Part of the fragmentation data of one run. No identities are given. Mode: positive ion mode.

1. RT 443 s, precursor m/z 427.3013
427.303 (100), 307.112 (9), 101.062 (9), 379.183 (8), 346.220 (7), 240.233 (7), 287.187 (6), 425.286 (5), 175.137 (5)

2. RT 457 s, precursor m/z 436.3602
98.984 (100), 116.997 (10), 374.655 (9), 197.980 (8), 151.025 (8), 268.172 (8), 383.741 (7), 395.210 (7), 267.168 (6), 434.268 (5), 385.805 (5), 434.370 (5), 377.331 (5), 418.171 (5), 158.127 (4)

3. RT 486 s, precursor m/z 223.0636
223.062 (100), 207.032 (86), 209.008 (46), 155.974 (26), 210.010 (23), 93.073 (19), 206.203 (17), 208.034 (17), 177.956 (15), 191.002 (14), 198.979 (12), 138.969 (10), 179.963 (9), 131.945 (9), 159.945 (9), 192.006 (9)

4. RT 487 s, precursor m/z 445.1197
359.027 (100), 429.089 (54), 360.029 (34), 167.058 (24), 443.303 (18), 285.008 (18), 191.005 (17), 155.830 (17), 147.061 (15), 361.026 (13), 431.086 (13), 149.046 (11), 343.011 (10), 341.187 (10), 168.056 (9), 239.096 (9), 175.149 (9), 398.233 (9), 288.907 (8), 362.168 (8), 222.187 (8), 225.043 (7)

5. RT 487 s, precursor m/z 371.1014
355.073 (100), 285.010 (83), 356.072 (50), 357.067 (28), 371.098 (22), 301.061 (19), 281.054 (19), 266.995 (18), 286.010 (17), 287.007 (15), 299.060 (13), 268.983 (11), 250.971 (9), 336.833 (9), 262.041 (8), 288.004 (8), 283.029 (8), 354.392 (8), 300.057 (7), 133.011 (7), 266.018 (7), 303.036 (7)

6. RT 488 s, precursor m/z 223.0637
223.062 (100), 207.033 (61), 209.010 (42), 191.004 (39), 156.983 (20), 200.970 (18), 175.957 (12), 159.950 (11), 198.999 (11), 149.131 (10), 119.087 (9), 137.964 (9), 142.951 (9), 152.998 (9), 214.986 (7), 182.952 (7)

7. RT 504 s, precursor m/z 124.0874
124.088 (100), 83.061 (11)

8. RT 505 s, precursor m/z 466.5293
466.531 (100), 299.064 (9), 223.064 (9), 225.052 (7), 89.062 (7), 360.247 (7), 83.081 (6), 220.885 (6), 282.045 (6), 298.076 (4), 209.849 (4), 326.980 (4), 416.914 (4), 462.263 (4), 242.282 (4), 297.078 (4)

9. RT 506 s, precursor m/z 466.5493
242.285 (100), 145.102 (48), 206.171 (44), 225.058 (42), 235.917 (40), 202.039 (39), 299.072 (39), 353.162 (37), 464.523 (37), 281.057 (35), 305.800 (35), 407.441 (31), 458.086 (26)

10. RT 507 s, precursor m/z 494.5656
494.569 (100), 98.986 (16), 492.555 (11), 284.179 (9), 99.078 (8), 168.064 (7), 270.270 (7), 364.173 (7), 479.391 (6), 267.170 (6), 375.823 (6), 219.119 (6), 438.211 (6), 464.448 (5), 121.011 (5), 133.085 (5), 320.141 (5), 467.364 (5), 492.302 (5), 373.223 (4)

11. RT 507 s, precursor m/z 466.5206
248.989 (100), 209.032 (81), 286.009 (81), 242.279 (71), 300.268 (71), 240.271 (68), 280.136 (65), 299.059 (65), 464.480 (65), 217.102 (58), 171.006 (52), 463.292 (52)

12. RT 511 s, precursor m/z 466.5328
466.539 (100), 130.159 (8), 230.191 (8), 422.345 (7), 449.791 (7), 236.135 (7), 133.087 (6), 282.814 (6), 297.187 (6), 227.011 (6), 185.133 (6), 225.043 (5), 237.077 (5), 264.108 (4), 209.012 (4), 223.023 (4), 451.490 (4)

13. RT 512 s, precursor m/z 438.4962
98.985 (100), 268.177 (8), 211.149 (8), 113.136 (7), 133.075 (7), 177.163 (6), 217.126 (6), 239.145 (6), 86.107 (6), 229.131 (6), 353.785 (6), 351.202 (5), 389.252 (5), 436.301 (5), 232.977 (4)

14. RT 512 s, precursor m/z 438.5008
438.501 (100), 98.985 (65), 267.168 (12), 386.235 (6), 423.403 (6), 239.089 (5), 86.097 (5), 135.080 (5), 162.904 (4), 378.304 (4), 421.270 (4), 116.997 (4), 262.833 (4), 418.823 (4), 436.297 (4), 414.380 (4), 435.356 (4), 307.869 (3), 386.387 (3), 390.741 (3), 198.152 (3)

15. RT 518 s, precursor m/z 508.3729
89.061 (100), 505.329 (97), 327.195 (92), 361.111 (69), 284.314 (64), 359.363 (64), 184.215 (61), 101.062 (58), 381.339 (58), 175.129 (56), 285.299 (53), 320.164 (50), 505.686 (50)

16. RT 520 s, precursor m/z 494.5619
494.563 (100), 448.415 (8), 235.156 (8), 98.987 (7), 99.078 (7), 155.005 (7), 239.152 (7), 436.356 (7), 283.178 (6), 284.176 (6), 157.120 (5), 267.159 (5), 270.317 (5), 491.305 (5), 205.064 (5), 492.556 (5), 87.045 (4), 134.063 (4), 389.177 (4), 139.152 (4), 117.091 (4), 415.216 (4)

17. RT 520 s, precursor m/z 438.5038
438.505 (100), 98.983 (92), 120.082 (9), 186.199 (6), 267.171 (6), 401.065 (6), 436.317 (5), 116.070 (4), 286.191 (4), 415.213 (4), 306.277 (4), 316.243 (4), 435.357 (4), 436.293 (4), 214.249 (4)

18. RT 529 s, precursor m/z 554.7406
117.092 (100), 233.174 (40), 175.133 (39), 81.032 (31), 186.127 (30), 137.108 (20), 176.791 (19), 259.854 (16), 87.042 (14), 407.293 (14), 99.082 (13), 115.074 (12), 551.659 (11), 405.372 (11), 83.087 (11), 229.816 (10), 291.220 (10), 353.164 (10), 87.078 (9), 146.112 (9), 221.115 (9), 224.078 (9)

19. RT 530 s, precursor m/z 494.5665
494.560 (100), 98.984 (39), 435.358 (12), 119.086 (10), 421.133 (9), 153.005 (9), 298.306 (9), 187.050 (9), 252.161 (9), 283.176 (9), 133.994 (8), 339.817 (8), 381.750 (8), 458.408 (8), 462.812 (7), 165.072 (7), 313.275 (7), 452.325 (7), 492.456 (7), 492.426 (7), 154.086 (6), 449.396 (6)

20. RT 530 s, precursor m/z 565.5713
565.566 (100), 282.280 (100), 310.310 (51), 117.090 (31), 233.177 (25), 309.326 (25), 311.313 (19), 327.344 (19), 563.366 (19), 562.323 (17), 283.281 (16), 81.034 (15), 244.167 (13), 101.094 (11), 247.832 (11), 415.124 (10), 237.850 (10), 303.242 (9), 138.105 (9), 562.385 (9), 380.258 (9), 331.745 (8)

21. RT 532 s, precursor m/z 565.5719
565.566 (100), 310.311 (68), 282.278 (54), 117.093 (21), 299.302 (19), 327.339 (14), 175.138 (13), 281.300 (11), 562.332 (11), 81.033 (9), 186.127 (9), 563.376 (9), 283.283 (8), 322.214 (8), 309.327 (8), 562.394 (8), 563.342 (7), 322.192 (7), 300.303 (6), 311.315 (6), 233.179 (6), 407.299 (6)

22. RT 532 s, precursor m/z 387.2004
387.199 (100), 341.194 (19), 385.255 (15), 385.345 (12), 85.099 (10), 243.894 (10), 322.327 (10), 342.195 (8), 245.141 (7), 338.380 (7), 111.081 (7), 367.335 (7), 350.806 (7), 367.059 (7), 385.221 (7), 333.827 (6), 281.050 (6), 339.341 (6), 149.111 (5)

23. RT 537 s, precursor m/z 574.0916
117.091 (100), 175.134 (64), 186.126 (42), 233.175 (40), 81.033 (28), 244.165 (26), 215.146 (24), 99.082 (16), 204.151 (15), 572.031 (12), 291.216 (12), 429.286 (11), 101.097 (10), 571.699 (10), 115.075 (9), 456.825 (9), 259.836 (8), 286.908 (8), 281.289 (8), 240.983 (7), 273.171 (7), 282.277 (7)

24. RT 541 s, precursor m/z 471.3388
299.256 (100), 307.116 (96), 363.182 (93), 95.081 (86), 453.278 (79), 316.274 (75), 445.278 (75), 296.289 (71), 376.841 (71), 391.340 (68), 468.416 (61)

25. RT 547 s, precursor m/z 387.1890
385.260 (100), 385.349 (52), 341.195 (48), 226.056 (43), 97.065 (34), 182.159 (33), 340.356 (26), 192.001 (21), 267.028 (20), 383.298 (20)

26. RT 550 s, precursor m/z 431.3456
431.350 (100), 167.072 (22), 429.281 (19), 98.985 (18), 429.245 (14), 151.078 (10), 181.089 (9), 149.023 (8), 116.993 (8), 333.249 (8), 377.093 (8), 82.947 (8), 217.128 (8), 380.403 (8), 428.511 (8), 429.365 (7), 91.055 (7), 137.134 (7), 175.081 (7), 203.107 (7), 99.080 (6), 189.093 (6)

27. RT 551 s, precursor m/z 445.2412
445.242 (100), 443.331 (65), 149.022 (20), 399.247 (15), 167.038 (12), 375.741 (9), 263.114 (8), 341.192 (8), 204.155 (7), 258.231 (7), 132.103 (7), 405.371 (6), 99.118 (6), 81.069 (5), 233.167 (5), 443.242 (5), 177.090 (5), 249.131 (5), 283.246 (5), 239.094 (4), 343.298 (4), 429.241 (4)

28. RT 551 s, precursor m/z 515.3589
515.357 (100), 167.070 (12), 283.259 (11), 133.076 (10), 513.342 (10), 256.263 (9), 84.048 (8), 333.119 (8), 453.447 (8), 228.235 (8), 262.794 (7), 392.213 (7), 215.141 (6), 311.296 (6), 431.343 (6), 412.271 (5), 459.299 (5), 476.309 (5), 512.492 (5), 512.936 (5), 415.417 (5), 472.962 (4)

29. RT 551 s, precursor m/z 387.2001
387.196 (100), 341.200 (25), 385.254 (16), 267.205 (11), 259.112 (9), 95.087 (8), 205.196 (8), 93.071 (7), 155.110 (7), 238.226 (6), 249.100 (6), 342.190 (6), 339.337 (6), 385.123 (6), 190.902 (6), 309.182 (6), 327.005 (6), 340.354 (5)

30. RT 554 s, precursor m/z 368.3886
368.392 (100), 355.068 (18), 183.184 (17), 350.315 (13), 366.362 (12), 257.271 (11), 349.326 (9), 151.154 (9), 324.326 (9), 96.083 (8), 176.066 (8), 333.259 (8), 215.005 (8), 104.035 (7), 286.010 (7), 312.330 (6), 282.255 (6), 324.224 (5)

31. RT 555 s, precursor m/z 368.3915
368.390 (100), 256.263 (17), 183.187 (14), 130.158 (10), 349.314 (10), 87.046 (10), 366.377 (9), 133.098 (8), 147.115 (8), 222.116 (8), 166.148 (8), 171.137 (8), 81.070 (8), 309.148 (7), 146.100 (7), 351.212 (6), 146.814 (5), 294.053 (5), 346.138 (5)

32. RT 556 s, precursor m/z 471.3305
471.331 (100), 135.117 (15), 82.069 (14), 468.541 (11), 81.071 (10), 153.002 (8), 178.964 (8), 213.244 (8), 239.086 (8), 348.113 (8), 469.307 (8), 149.131 (7), 431.183 (7), 468.750 (7), 220.871 (6), 251.048 (6), 271.004 (6), 290.091 (6), 453.339 (6), 469.402 (6), 388.287 (6), 233.176 (5)

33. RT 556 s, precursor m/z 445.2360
445.239 (100), 443.335 (61), 443.296 (22), 443.233 (14), 399.229 (13), 149.028 (10), 359.026 (9), 443.008 (9), 91.057 (7), 109.106 (6), 407.306 (6), 218.095 (6), 231.103 (5), 227.162 (5), 385.362 (5), 368.831 (5), 429.313 (4), 429.083 (4), 319.246 (4), 379.732 (4)

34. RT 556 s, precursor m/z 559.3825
559.383 (100), 117.090 (15), 557.365 (12), 135.122 (11), 282.279 (8), 87.042 (8), 335.145 (8), 457.275 (7), 161.128 (7), 182.871 (7), 536.539 (7), 556.372 (7), 123.091 (7), 526.173 (6), 124.083 (6), 131.085 (6), 299.280 (5), 353.066 (5), 378.259 (5), 555.515 (5), 556.444 (5), 556.889 (5)

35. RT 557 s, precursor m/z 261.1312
261.132 (100), 230.139 (11)

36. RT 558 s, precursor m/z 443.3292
443.336 (100), 440.518 (23), 441.278 (20), 441.367 (20), 149.027 (17), 441.321 (17), 97.103 (16), 359.022 (15), 400.246 (15), 87.044 (13), 399.232 (12), 261.736 (11), 105.070 (11), 311.151 (11), 427.369 (10), 149.131 (10), 175.132 (10), 340.152 (8), 377.213 (8), 190.900 (7), 429.086 (7)

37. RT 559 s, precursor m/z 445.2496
443.339 (100), 425.316 (10), 203.166 (10), 426.366 (9), 443.185 (9), 399.222 (9), 341.191 (8), 400.230 (7), 278.074 (7), 403.211 (7)

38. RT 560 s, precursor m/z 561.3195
559.379 (100), 282.281 (91), 561.324 (89), 310.310 (71), 559.516 (27), 299.306 (11), 309.324 (9), 559.175 (8), 138.096 (8), 281.297 (7), 327.272 (7), 375.280 (7), 219.216 (6), 290.833 (6), 401.216 (6), 158.023 (6), 313.944 (6), 503.320 (6), 381.307 (6), 457.283 (6), 125.087 (6), 327.338 (6)

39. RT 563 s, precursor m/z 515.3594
515.356 (100), 98.983 (16), 134.112 (13), 513.503 (11), 512.512 (9), 299.101 (8), 283.263 (7), 415.027 (7), 230.155 (7), 353.262 (7), 183.214 (6), 255.156 (6), 380.827 (6), 342.305 (6), 471.135 (6), 256.262 (6), 299.060 (6), 146.086 (6), 274.236 (6), 459.267 (5), 177.109 (5)

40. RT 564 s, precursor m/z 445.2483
445.242 (100), 443.333 (46), 399.233 (18), 119.085 (7), 353.232 (7), 341.184 (7), 125.092 (6), 362.995 (6), 384.950 (6), 166.852 (5), 329.203 (5), 233.151 (5), 443.269 (5), 325.999 (4), 388.309 (4), 399.366 (4), 248.233 (4), 400.337 (3)

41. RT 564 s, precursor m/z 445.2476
443.334 (100), 445.243 (93), 443.296 (28), 341.182 (10), 329.189 (9), 117.090 (8), 401.264 (6), 283.156 (6), 149.023 (6), 317.210 (6), 163.149 (5), 442.464 (5), 175.132 (5), 443.206 (5), 442.250 (4), 399.247 (4)

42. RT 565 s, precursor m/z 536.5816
536.577 (100), 282.278 (78), 283.285 (32), 299.303 (20), 300.304 (14), 533.563 (14), 363.176 (13), 223.073 (13), 281.300 (13), 261.818 (11), 309.333 (11), 267.000 (10), 534.300 (9), 115.110 (9), 133.066 (9), 198.909 (8), 533.292 (8), 284.299 (8), 284.326 (8), 343.180 (7), 383.324 (7), 518.427 (7)

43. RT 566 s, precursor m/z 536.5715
282.281 (100), 536.575 (74), 284.303 (18), 281.294 (17), 299.309 (17), 357.067 (13), 285.011 (12), 283.283 (11), 355.073 (11), 246.265 (10), 533.373 (10), 254.251 (10), 95.083 (8), 99.122 (8), 371.093 (8), 299.075 (7), 491.801 (7), 84.040 (7), 87.041 (7), 183.124 (7), 287.008 (7), 82.947 (6)

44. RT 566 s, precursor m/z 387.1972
387.200 (100), 341.194 (22), 385.288 (19), 208.977 (12), 283.037 (9), 385.239 (9), 348.086 (8), 324.319 (7), 175.093 (7), 275.036 (7), 97.099 (7), 371.050 (6), 385.352 (5)

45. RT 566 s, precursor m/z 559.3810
559.374 (100), 87.046 (29), 280.707 (17), 556.372 (17), 515.020 (15), 460.378 (15), 457.271 (14), 189.075 (13), 417.201 (13), 515.349 (12), 310.308 (12), 411.329 (10), 556.405 (10), 177.097 (10), 540.339 (10), 329.204 (9), 363.178 (9), 557.386 (9), 557.468 (9), 261.167 (8), 280.255 (8), 389.098 (8)

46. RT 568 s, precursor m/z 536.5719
536.577 (100), 282.279 (64), 299.303 (30), 283.281 (28), 281.303 (21), 254.251 (12), 87.046 (9), 475.313 (9), 175.132 (8), 533.543 (8), 534.336 (8), 284.294 (7), 283.153 (7), 293.138 (7), 139.113 (7), 489.356 (7), 519.530 (7), 511.344 (7), 89.062 (6), 490.803 (6), 533.468 (6), 248.078 (6)

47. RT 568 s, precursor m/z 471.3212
468.533 (100), 242.283 (56), 423.358 (47), 429.307 (44), 453.337 (41), 293.174 (39), 99.076 (37), 144.918 (34), 469.551 (34)

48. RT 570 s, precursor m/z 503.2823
503.285 (100), 501.361 (15), 457.286 (15), 455.215 (10), 399.234 (9), 473.406 (8), 166.134 (8), 362.253 (8), 146.090 (7), 383.246 (7), 305.296 (6), 311.317 (6), 168.071 (6), 458.273 (6), 459.271 (6), 353.233 (5), 299.145 (5), 275.080 (5), 310.813 (5), 357.176 (5), 447.247 (5), 459.295 (5)

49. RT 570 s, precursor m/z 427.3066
189.088 (100), 425.278 (98), 425.174 (73), 425.320 (73), 382.188 (62), 117.092 (58), 159.027 (56), 291.217 (56), 319.312 (56), 425.484 (51), 147.117 (49), 167.068 (49), 168.136 (47), 338.215 (42), 369.133 (40)

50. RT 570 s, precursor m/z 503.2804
503.279 (100), 457.286 (15), 121.030 (9), 501.392 (9), 335.223 (9), 255.087 (7), 181.044 (7), 370.284 (6), 338.162 (6), 501.316 (6), 81.070 (6), 146.113 (6), 399.238 (5), 361.148 (5), 403.821 (4), 429.289 (4)

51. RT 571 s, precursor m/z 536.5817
536.578 (100), 282.281 (89), 299.311 (21), 281.298 (19), 284.294 (16), 87.045 (13), 283.284 (11), 489.817 (10), 534.580 (9), 300.314 (9), 371.101 (8), 101.100 (6), 453.868 (6), 492.136 (6), 133.086 (5), 269.229 (5), 187.153 (5), 236.241 (5), 242.280 (5), 283.249 (5), 293.813 (5), 321.192 (5)

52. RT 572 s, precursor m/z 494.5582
494.565 (100), 98.983 (15), 267.180 (9), 282.311 (9), 492.551 (8), 90.980 (8), 475.303 (8), 201.089 (7), 157.117 (7), 491.336 (7), 284.264 (6), 352.252 (6), 271.114 (6), 423.339 (6), 147.105 (5), 435.276 (5), 441.800 (5), 491.439 (5), 248.903 (5), 284.292 (5), 396.659 (5), 477.415 (5)

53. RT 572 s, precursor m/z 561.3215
561.325 (100), 559.379 (82), 282.279 (47), 310.310 (38), 559.512 (19), 299.307 (17), 515.324 (13), 190.902 (9), 124.091 (7), 543.472 (7), 443.296 (6), 207.996 (6), 282.247 (5), 175.131 (5), 420.982 (5), 543.345 (5), 309.327 (4), 293.257 (4), 247.050 (4), 253.143 (4), 327.342 (4), 349.329 (4)

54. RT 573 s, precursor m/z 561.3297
559.384 (100), 561.324 (87), 559.516 (30), 282.278 (24), 310.308 (21), 515.315 (10), 312.339 (8), 559.316 (6), 397.219 (6), 299.188 (6), 303.271 (6), 558.598 (6), 343.686 (5), 190.897 (5), 558.373 (5), 133.052 (5), 327.343 (5), 87.045 (5), 124.083 (5), 134.109 (5), 394.857 (5), 471.681 (5)

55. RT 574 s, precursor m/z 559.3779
559.383 (100), 84.042 (22), 87.043 (21), 457.223 (19), 88.048 (18), 513.400 (17), 556.416 (16), 516.230 (15), 557.362 (15), 242.928 (13), 327.211 (13), 124.085 (12), 153.085 (12), 146.112 (12), 536.944 (10), 247.828 (9), 415.229 (9), 514.272 (9), 311.297 (9), 266.999 (8), 475.292 (8), 242.282 (7)

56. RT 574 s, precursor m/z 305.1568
305.161 (100), 303.135 (13), 201.085 (10), 91.976 (7), 261.218 (7)

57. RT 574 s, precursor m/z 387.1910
385.249 (100), 385.216 (97), 385.294 (85), 341.183 (50), 184.880 (44), 281.045 (43), 370.410 (43), 288.090 (41), 284.809 (35), 208.027 (31), 351.328 (29), 346.234 (28), 339.331 (25), 342.189 (25), 384.391 (24)

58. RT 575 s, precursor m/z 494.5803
435.363 (100), 98.984 (74), 203.033 (45), 492.554 (45), 99.081 (42), 286.990 (42), 259.019 (39), 183.094 (38), 489.787 (36), 356.156 (35), 87.041 (34), 477.812 (31), 178.118 (30), 415.217 (30), 433.310 (30), 89.059 (28), 437.192 (28), 156.027 (27), 191.899 (27), 283.173 (27), 157.120 (26), 339.154 (26)

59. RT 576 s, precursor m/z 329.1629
327.211 (100), 327.180 (52), 312.318 (51), 182.062 (44), 299.143 (41), 325.380 (34), 252.992 (31), 283.151 (31), 313.177 (30), 107.968 (28), 283.173 (28)

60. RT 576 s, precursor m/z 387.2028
387.198 (100), 385.256 (36), 385.291 (13), 179.138 (7), 216.900 (5), 201.048 (5), 367.228 (5), 384.230 (4), 260.970 (4), 352.807 (4), 183.213 (4), 207.034 (3), 331.173 (3), 341.188 (3), 338.350 (3), 181.164 (3), 340.049 (3), 340.766 (3), 370.837 (3)

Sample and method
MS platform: maXis
Study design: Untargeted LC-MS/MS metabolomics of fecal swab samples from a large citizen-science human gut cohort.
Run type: blank
Data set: AmericanGut3K dataset
Keywords: Fecal
